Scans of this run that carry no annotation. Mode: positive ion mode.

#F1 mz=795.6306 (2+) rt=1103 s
86.0964=89;124.9998=32;184.0732=1000;185.0770=49;654.5494=40

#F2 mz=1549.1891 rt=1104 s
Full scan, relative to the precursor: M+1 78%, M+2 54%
124.9996=45;184.0732=1000

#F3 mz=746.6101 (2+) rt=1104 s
86.0964=42;105.0698=195;117.0699=113;131.0853=131;145.1011=53;184.0732=638;185.0761=36;355.2986=132;367.3005=56;384.3254=1000;401.3517=494;665.5951=154

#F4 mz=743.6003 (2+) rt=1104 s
86.0963=77;124.9998=31;184.0732=1000;185.0767=51

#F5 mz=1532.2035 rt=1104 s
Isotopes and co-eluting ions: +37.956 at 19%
124.9995=75;184.0732=1000;185.0770=55

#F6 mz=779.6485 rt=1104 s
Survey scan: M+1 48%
86.0963=81;124.9997=34;184.0732=1000;185.0766=51

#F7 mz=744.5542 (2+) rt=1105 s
67.0542=46;69.0698=61;81.0698=60;83.0854=59;86.0962=75;95.0854=102;97.1011=49;105.0697=74;109.1010=49;184.0732=1000;265.2525=57;384.3259=103;386.3411=119;603.5340=309

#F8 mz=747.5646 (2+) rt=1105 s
81.0698=83;83.0855=84;86.0963=79;95.0855=124;105.0698=153;117.0698=105;131.0855=120;184.0732=1000;384.3259=458;385.3290=586;401.3521=258;402.3556=336;606.5441=311;666.6014=130

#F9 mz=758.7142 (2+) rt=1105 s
74.0963=236;86.0962=100;105.0698=379;117.0697=84;131.0854=104;184.0733=1000;185.0760=67;355.3000=75;384.3259=529;386.3410=109;401.3523=292;414.3727=975;431.3998=226;695.6399=71

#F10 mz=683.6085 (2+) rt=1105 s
100.1120=495;101.1152=139;105.0698=290;117.0699=139;131.0855=203;355.2994=142;365.3599=188;366.3635=126;381.3843=328;382.3865=710;383.3895=587;384.3253=1000;401.3521=262;647.6349=850

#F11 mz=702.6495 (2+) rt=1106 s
105.0697=385;117.0697=180;122.0964=65;131.0854=252;132.0887=68;145.1006=96;355.2987=114;356.3032=119;358.3098=160;384.3254=796;385.3287=1000;401.3520=330;402.3551=394;666.5975=108

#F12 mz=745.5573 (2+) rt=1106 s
67.0544=70;69.0698=92;81.0698=72;83.0854=93;86.0965=84;95.0853=97;97.1013=61;105.0697=48;109.1013=65;184.0732=1000;185.0768=61;384.3266=56;387.3433=48;604.5366=431

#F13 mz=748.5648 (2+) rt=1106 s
69.0698=98;81.0698=96;83.0855=87;95.0853=101;105.0700=79;184.0732=1000;384.3261=128;385.3292=254;386.3315=124;401.3521=79;402.3557=158;403.3589=90;607.5475=478;667.6050=85

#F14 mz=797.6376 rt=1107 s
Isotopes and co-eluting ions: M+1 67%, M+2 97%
86.0963=77;184.0733=1000;185.0769=40

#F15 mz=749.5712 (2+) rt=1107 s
55.0544=38;67.0543=53;69.0699=91;81.0698=75;83.0855=71;86.0965=68;95.0855=111;97.1009=64;109.1011=51;121.1010=42;184.0732=1000;185.0769=51;385.3276=51;608.5511=466

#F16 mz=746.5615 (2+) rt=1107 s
69.0699=31;95.0855=32;105.0698=174;117.0697=98;131.0854=131;145.1013=59;184.0732=207;355.2991=149;367.2991=61;384.3254=1000;401.3518=551;605.5408=81;665.5958=166

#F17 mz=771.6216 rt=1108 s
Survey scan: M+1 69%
86.0963=78;124.9997=41;184.0733=1000;185.0767=42

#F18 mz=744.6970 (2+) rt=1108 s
67.0542=125;69.0698=239;81.0698=215;83.0854=218;95.0854=299;97.1011=167;109.1010=183;121.1011=162;135.1167=158;184.0731=441;265.2526=149;384.3247=117;386.3402=116;603.5336=1000

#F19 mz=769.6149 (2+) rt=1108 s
86.0963=68;124.9997=35;184.0732=1000;185.0769=48

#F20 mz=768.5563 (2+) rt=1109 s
86.0963=72;95.0854=30;124.9997=36;184.0732=1000;185.0767=40;341.3043=100;627.5334=63

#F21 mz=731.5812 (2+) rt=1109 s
105.0698=560;106.0731=127;131.0855=134;184.0731=300;384.3256=442;385.3291=571;386.3408=805;387.3446=1000;401.3526=241;402.3552=269;403.3673=203;404.3711=255;590.5603=197;668.6158=156

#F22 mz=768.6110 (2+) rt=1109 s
57.0701=67;67.0542=41;71.0855=61;81.0698=59;85.1011=39;86.0963=68;91.0541=34;95.0855=68;105.0699=39;119.0854=38;184.0732=1000;185.0769=46;341.3044=184;627.5347=138

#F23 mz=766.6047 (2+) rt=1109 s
86.0964=75;124.9999=36;184.0732=1000;185.0770=68

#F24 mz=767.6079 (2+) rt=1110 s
86.0963=80;124.9998=31;184.0732=1000;185.0770=57

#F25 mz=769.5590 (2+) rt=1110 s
57.0700=34;86.0963=77;95.0854=31;124.9996=39;184.0733=1000;185.0768=47;341.3047=56;342.3079=46;628.5369=74

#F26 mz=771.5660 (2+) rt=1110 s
86.0963=72;184.0733=1000;185.0767=40;344.3147=81;630.5432=59

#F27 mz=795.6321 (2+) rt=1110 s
86.0963=71;111.0917=57;184.0733=1000;185.0772=57

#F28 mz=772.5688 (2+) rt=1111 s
86.0963=81;124.9998=34;184.0732=1000;185.0769=69;631.5467=40

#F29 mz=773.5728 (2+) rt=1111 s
86.0963=69;124.9998=33;184.0732=1000;185.0766=38

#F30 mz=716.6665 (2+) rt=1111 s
105.0698=514;117.0697=100;122.0962=85;131.0855=107;184.0735=220;355.2981=87;358.3104=98;372.3269=73;384.3260=659;386.3413=1000;387.3391=38;401.3534=269;403.3667=262;667.6130=77

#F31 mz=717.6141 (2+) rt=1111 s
105.0699=1000;122.0961=244;131.0855=218;184.0737=338;372.3267=264;382.3087=210;384.3255=797;385.3284=290;386.3430=423;387.3448=445;399.3356=151;401.3515=378;402.3564=152;417.3454=245

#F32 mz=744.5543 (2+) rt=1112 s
55.0544=100;67.0542=142;69.0699=196;81.0698=199;83.0855=232;95.0855=263;97.1011=180;109.1011=176;121.1008=160;135.1168=161;184.0735=331;265.2522=145;386.3410=126;603.5341=1000

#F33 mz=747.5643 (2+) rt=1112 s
69.0699=179;81.0699=196;83.0855=194;95.0855=241;105.0698=264;121.1013=169;131.0852=154;184.0734=379;384.3255=715;385.3289=888;401.3523=414;402.3559=484;606.5444=1000;666.6011=231

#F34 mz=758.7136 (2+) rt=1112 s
74.0964=296;86.0964=102;105.0698=439;117.0697=79;122.0966=82;131.0855=89;184.0734=1000;355.2982=87;384.3255=499;386.3408=96;401.3520=221;414.3728=831;431.3990=205;617.5796=100

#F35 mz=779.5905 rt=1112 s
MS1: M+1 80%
86.0963=84;91.0542=31;119.0853=30;124.9996=40;184.0733=1000;185.0769=64;351.3377=35;352.3419=116;638.5679=100

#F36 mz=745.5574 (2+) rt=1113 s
67.0542=125;69.0699=163;81.0699=170;83.0856=168;95.0854=241;97.1011=149;105.0697=112;109.1010=119;121.1011=116;184.0732=841;384.3249=148;386.3426=108;387.3452=153;604.5374=1000

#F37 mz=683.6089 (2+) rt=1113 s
100.1119=600;101.1153=148;105.0697=309;117.0696=163;131.0852=202;355.3006=157;365.3596=227;366.3626=112;381.3842=416;382.3864=836;383.3898=521;384.3252=1000;401.3524=319;647.6355=906

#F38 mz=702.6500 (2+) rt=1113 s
105.0698=362;106.0733=66;117.0697=154;131.0855=233;132.0890=64;145.1011=91;355.2987=132;356.3018=133;358.3096=172;384.3256=771;385.3290=1000;401.3520=364;402.3555=461;666.5992=120

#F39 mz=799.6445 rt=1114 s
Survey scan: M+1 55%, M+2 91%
86.0964=94;125.0000=30;184.0733=1000;185.0768=39

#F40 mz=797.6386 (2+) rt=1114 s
86.0962=77;124.9996=35;184.0732=1000;185.0772=42

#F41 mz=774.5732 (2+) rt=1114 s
74.0963=33;86.0963=69;184.0732=1000;185.0770=67;347.3227=30;633.5543=47

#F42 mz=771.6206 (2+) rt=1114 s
57.0701=73;67.0543=37;71.0855=67;81.0699=68;85.1012=39;86.0964=69;91.0542=52;95.0855=78;109.1012=36;119.0854=47;184.0733=1000;185.0767=48;344.3146=187;630.5447=146

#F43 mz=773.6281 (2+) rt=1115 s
86.0962=66;124.9997=30;184.0733=1000;185.0769=35;346.3201=51;632.5504=71

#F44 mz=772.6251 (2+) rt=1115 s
57.0700=51;71.0855=50;81.0699=35;86.0964=75;91.0543=38;95.0853=48;105.0698=33;124.9998=40;184.0733=1000;185.0766=73;344.3145=69;345.3176=72;631.5485=107

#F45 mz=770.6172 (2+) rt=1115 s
57.0701=69;67.0542=49;71.0855=49;81.0697=60;86.0963=80;91.0541=51;95.0853=73;119.0853=42;184.0732=1000;185.0766=51;341.3043=77;342.3085=88;343.3109=110;629.5425=176

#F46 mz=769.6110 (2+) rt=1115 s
57.0700=159;67.0542=107;71.0855=146;81.0698=141;85.1012=108;91.0541=117;95.0855=170;105.0698=74;109.1011=84;119.0856=102;184.0733=1000;341.3047=258;342.3084=283;628.5375=434

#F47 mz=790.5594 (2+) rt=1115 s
86.0963=81;184.0733=1000;185.0768=133;605.5494=104

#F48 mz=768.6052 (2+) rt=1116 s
57.0701=288;67.0542=163;71.0855=219;81.0698=269;85.1013=174;91.0541=221;95.0855=317;105.0699=167;109.1010=161;119.0853=211;184.0733=685;203.1792=143;341.3047=1000;627.5339=636

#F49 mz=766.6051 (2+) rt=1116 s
86.0964=72;124.9998=35;184.0733=1000;185.0768=66

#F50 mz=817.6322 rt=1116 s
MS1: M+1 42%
86.0965=82;124.9997=36;184.0733=1000;185.0772=51

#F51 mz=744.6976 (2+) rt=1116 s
69.0698=207;81.0698=224;83.0854=196;95.0855=341;97.1013=153;105.0699=412;109.1011=145;121.1013=152;184.0733=985;384.3253=635;386.3414=770;401.3530=301;403.3654=174;603.5336=1000

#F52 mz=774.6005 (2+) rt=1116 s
74.0963=39;86.0963=64;184.0733=1000;185.0769=53

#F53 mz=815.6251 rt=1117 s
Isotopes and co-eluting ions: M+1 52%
86.0963=76;124.9999=38;184.0732=1000

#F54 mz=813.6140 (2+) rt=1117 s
86.0963=75;124.9998=37;184.0733=1000;185.0767=69

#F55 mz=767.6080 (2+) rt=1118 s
86.0962=78;184.0732=1000;185.0770=50

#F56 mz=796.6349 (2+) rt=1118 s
86.0963=73;111.0914=35;124.9998=34;184.0732=1000;185.0768=49;611.5686=44

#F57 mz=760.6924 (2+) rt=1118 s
86.0963=72;184.0732=1000;384.3255=40

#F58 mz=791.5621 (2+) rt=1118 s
86.0963=73;124.9998=40;184.0732=1000;185.0769=55;606.5533=108

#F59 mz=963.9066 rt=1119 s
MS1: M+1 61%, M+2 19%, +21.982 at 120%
100.1120=336;117.1389=46;364.3570=208;381.3835=1000;645.6283=941

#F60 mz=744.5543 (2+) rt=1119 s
60.0809=143;67.0541=146;69.0699=139;81.0698=259;83.0855=155;95.0854=291;105.0698=441;109.1010=162;121.1011=173;184.0733=951;384.3254=542;386.3415=791;401.3519=291;603.5336=1000

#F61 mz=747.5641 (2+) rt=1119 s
95.0853=65;105.0699=239;117.0697=158;131.0854=182;145.1010=66;184.0732=164;355.2971=95;356.3026=122;384.3257=784;385.3290=1000;401.3518=440;402.3554=515;606.5435=133;666.5999=279

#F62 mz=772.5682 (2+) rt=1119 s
86.0964=69;95.0852=31;124.9993=34;184.0732=1000;185.0770=73;345.3187=34;631.5522=58

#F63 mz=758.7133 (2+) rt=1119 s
74.0964=440;105.0698=469;117.0700=120;122.0962=65;131.0855=116;184.0733=692;355.2984=64;384.3256=631;386.3414=143;401.3530=286;412.3559=59;414.3721=1000;431.3972=239;695.6445=82

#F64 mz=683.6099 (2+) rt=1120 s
100.1120=669;101.1153=196;105.0697=317;117.0699=177;131.0852=169;355.2982=146;365.3598=277;366.3632=178;381.3836=476;382.3865=1000;383.3896=691;384.3253=976;401.3522=349;647.6346=1000

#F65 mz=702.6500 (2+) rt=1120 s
105.0698=421;106.0731=74;117.0697=184;131.0854=275;145.1010=93;355.2991=117;356.3026=145;358.3101=299;375.3358=60;384.3255=920;385.3287=1000;401.3524=411;402.3554=486;666.6009=127

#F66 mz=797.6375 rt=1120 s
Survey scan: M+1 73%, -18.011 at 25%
86.0964=83;184.0732=1000;185.0760=57

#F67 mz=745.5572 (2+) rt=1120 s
57.0701=161;67.0542=119;71.0855=117;81.0698=197;95.0855=233;105.0698=340;109.1012=118;184.0733=1000;384.3251=393;385.3279=278;386.3410=324;387.3445=400;401.3547=240;604.5377=854

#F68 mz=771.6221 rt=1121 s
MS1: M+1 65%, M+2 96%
86.0963=68;184.0733=1000;185.0769=48;344.3159=49;630.5486=58

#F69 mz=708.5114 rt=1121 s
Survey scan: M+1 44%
57.0701=45;383.1386=91;413.9766=37;439.2032=397;495.2655=1000;495.3387=54;551.3288=600;607.3899=375;663.4490=118;697.8576=41

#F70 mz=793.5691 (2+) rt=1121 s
57.0701=84;69.0698=82;71.0855=92;81.0698=64;83.0856=85;85.1011=54;86.0964=77;95.0852=107;97.1011=51;109.1011=72;184.0732=1000;185.0767=62;186.0776=41;608.5598=380

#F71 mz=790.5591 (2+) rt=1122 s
57.0701=56;67.0544=34;69.0699=41;71.0855=58;81.0698=56;83.0855=55;86.0963=88;95.0854=76;97.1011=44;109.1012=51;124.9996=34;184.0732=1000;185.0767=121;605.5500=294

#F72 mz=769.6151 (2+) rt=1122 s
57.0700=31;86.0962=55;95.0854=36;184.0732=1000;185.0767=49;341.3045=84;342.3081=81;628.5378=156

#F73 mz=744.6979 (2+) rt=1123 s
57.0700=201;67.0541=198;71.0854=190;81.0698=325;83.0854=169;95.0854=400;105.0697=578;109.1010=172;184.0732=747;384.3254=750;386.3412=1000;401.3518=381;403.3679=231;603.5339=987

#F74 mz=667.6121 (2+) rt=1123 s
100.1120=624;101.1155=178;105.0697=855;117.0696=151;117.1387=152;367.3738=151;381.3851=214;382.3866=385;383.3922=490;384.3264=430;384.4007=417;385.4036=306;386.3411=1000;649.6512=636

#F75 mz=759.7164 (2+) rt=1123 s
59.0604=183;74.0965=372;91.9915=79;105.0697=402;184.0733=1000;384.3252=281;385.3291=266;401.3515=106;402.3571=162;414.3730=340;415.3765=558;431.4002=77;432.4012=122;618.5757=113

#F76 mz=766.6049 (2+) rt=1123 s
86.0962=71;124.9998=39;184.0733=1000;185.0770=62

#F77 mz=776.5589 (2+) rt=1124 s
67.0542=139;79.0543=97;81.0697=101;86.0962=74;91.0542=98;93.0698=119;95.0853=87;105.0700=77;131.0854=82;184.0734=1000;185.0765=114;294.3152=112;385.2739=370;392.2921=96

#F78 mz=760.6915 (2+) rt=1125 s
86.0964=73;124.9997=32;184.0732=1000;384.3254=102;401.3512=66

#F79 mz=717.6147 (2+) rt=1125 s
105.0698=1000;117.0698=191;122.0965=213;131.0858=204;372.3263=212;382.3094=173;384.3262=855;385.3288=332;386.3415=431;387.3451=554;399.3349=193;401.3523=313;402.3537=194;417.3461=199

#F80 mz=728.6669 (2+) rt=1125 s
93.0699=71;95.0855=70;105.0699=320;117.0698=144;122.0963=63;131.0854=126;145.1010=59;184.0727=199;355.2990=89;365.2939=105;384.3256=1000;386.3405=105;401.3525=448;665.5977=150

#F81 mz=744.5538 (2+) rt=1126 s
60.0809=92;81.0697=102;86.0964=91;95.0854=140;105.0697=331;131.0856=107;184.0732=1000;355.2987=88;384.3254=542;386.3411=625;401.3520=245;403.3689=170;603.5341=456;667.6073=92

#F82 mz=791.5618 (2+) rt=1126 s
57.0700=41;67.0543=31;71.0854=33;81.0698=37;83.0855=34;86.0963=70;95.0855=47;97.1013=31;111.0915=56;124.9997=34;184.0732=1000;185.0765=51;606.5528=182

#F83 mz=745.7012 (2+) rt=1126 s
60.0808=109;86.0962=80;105.0697=270;117.0699=71;184.0732=1000;355.2978=72;384.3260=367;385.3277=226;386.3400=260;387.3437=314;401.3534=236;402.3565=138;404.3705=95;604.5370=253

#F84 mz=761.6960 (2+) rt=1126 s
86.0963=74;124.9996=37;184.0733=1000;185.0768=111;384.3247=56;385.3286=77;401.3523=31;402.3566=36

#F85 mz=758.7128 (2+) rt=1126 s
73.0468=149;74.0964=594;91.0574=217;105.0697=419;167.0555=260;184.0732=815;225.0418=171;239.0949=159;299.0614=542;359.0274=312;384.3257=635;401.3524=292;414.3724=1000;431.3992=240

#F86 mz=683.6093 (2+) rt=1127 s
100.1120=721;101.1152=172;105.0698=307;117.0698=152;131.0853=204;355.2975=156;365.3600=254;366.3643=143;381.3835=471;382.3868=917;383.3893=575;384.3254=1000;401.3526=306;647.6349=970

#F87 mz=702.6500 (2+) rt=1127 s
105.0698=448;106.0729=72;117.0697=236;122.0963=70;131.0854=250;145.1009=109;355.2992=132;356.3022=151;358.3101=326;384.3257=919;385.3290=1000;401.3525=409;402.3556=437;666.5977=119

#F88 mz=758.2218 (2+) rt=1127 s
73.0468=253;74.0965=255;91.0574=437;105.0698=319;167.0551=416;184.0733=762;225.0423=194;239.0944=279;299.0614=1000;344.9757=195;355.0684=167;359.0275=542;384.3260=377;414.3727=524

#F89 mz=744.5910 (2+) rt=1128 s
60.0809=55;86.0963=77;95.0855=37;105.0697=118;124.9995=32;184.0732=1000;384.3257=155;386.3413=200;401.3519=87;403.3682=43;603.5342=103

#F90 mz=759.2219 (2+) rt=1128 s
74.0964=442;91.0573=328;105.0698=381;167.0551=326;184.0733=1000;239.0949=178;299.0614=569;300.0615=355;359.0278=265;360.0285=223;384.3258=479;401.3517=210;414.3727=697;431.3985=176

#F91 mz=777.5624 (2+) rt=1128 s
86.0964=74;124.9998=39;184.0733=1000;386.2769=31

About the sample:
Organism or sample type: Homo sapiens
Acquired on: Thermo Q Exactive Orbitrap
Run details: genotype: wild type; strain: A549; method: reversed phase C30, positive mode; material: lung cancer cells; time: 24 hours; chromatography: Reversed phase; Phenomenex Kinetex C18 (150 x 2.1mm,2.6um)
Study: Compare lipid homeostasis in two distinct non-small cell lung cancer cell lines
